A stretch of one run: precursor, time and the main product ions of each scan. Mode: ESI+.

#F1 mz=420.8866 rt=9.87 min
90.9810 37
101.9297 34
148.9383 39
158.9616 100
216.9209 82
217.1240 31
218.9187 35
226.9531 92
287.1603 36
350.3353 34

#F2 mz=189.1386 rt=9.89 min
144.0607 17
146.9101 13
147.9298 21
147.9468 16
149.1159 32
174.1302 17
189.1401 100

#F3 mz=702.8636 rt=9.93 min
158.9632 20
226.9531 100
227.9576 12
362.9289 16
430.9164 41
498.9022 8
566.9001 7
634.9032 8
698.9907 8
699.4984 7

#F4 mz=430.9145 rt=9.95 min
90.9765 24
158.9637 29
198.9330 8
223.9455 8
226.9519 100
227.9549 14
295.1342 8
296.8667 10
328.8330 8
362.9297 8

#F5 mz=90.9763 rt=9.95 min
78.9980 22
79.0166 70
88.0079 26
88.0233 100
89.0002 15
90.9761 50

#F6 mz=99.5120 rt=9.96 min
78.9979 59
79.0170 65
80.9378 37
88.0081 54
88.0207 74
89.0002 52
92.9292 45
97.0111 64
97.0236 51
98.0053 100

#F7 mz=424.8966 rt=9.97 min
90.9760 20
214.9175 32
232.9335 25
250.9409 31
257.9332 21
288.9228 100
337.1055 21
362.8845 23
376.3250 19
377.3218 20

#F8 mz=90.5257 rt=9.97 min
79.0171 69
79.9649 5
80.0165 6
80.0290 6
82.0210 7
83.9956 5
87.0155 7
88.0032 8
88.0240 100
89.0017 6

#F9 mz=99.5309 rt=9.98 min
78.9978 24
79.0173 100
88.0053 56
88.0253 29
89.0013 56
89.8678 20
92.9982 25
97.0090 48
97.0278 26
98.0103 34

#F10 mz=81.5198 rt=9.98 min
78.9855 7
79.0173 100
81.5189 18

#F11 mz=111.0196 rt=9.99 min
79.0156 51
87.0030 99
88.0048 86
88.0231 100
91.0040 58
97.0095 53
97.0272 49
99.0134 74
100.0124 97
100.0325 43

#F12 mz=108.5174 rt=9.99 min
77.0029 46
86.0251 45
89.0075 52
95.0282 55
96.0096 100
98.0173 57
98.9223 20
99.0114 48

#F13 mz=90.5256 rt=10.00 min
77.9963 8
79.0166 93
80.0182 7
82.9431 8
87.0618 8
87.8734 8
87.9779 7
88.0225 100
88.1179 6
89.0010 10

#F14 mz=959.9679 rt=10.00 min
279.0370 6
301.2094 5
323.0907 5
447.7909 6
454.7497 5
651.6929 5
869.0902 5
892.1758 6
957.2109 7
959.9700 100

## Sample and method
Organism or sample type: Homo sapiens
Instrument: maXis
Extract: ethanol-water (1:1)
Method: maXis Impact, ESI positive
Material: phone surface swab
Time: 4 months after first collection (Time2)
Study: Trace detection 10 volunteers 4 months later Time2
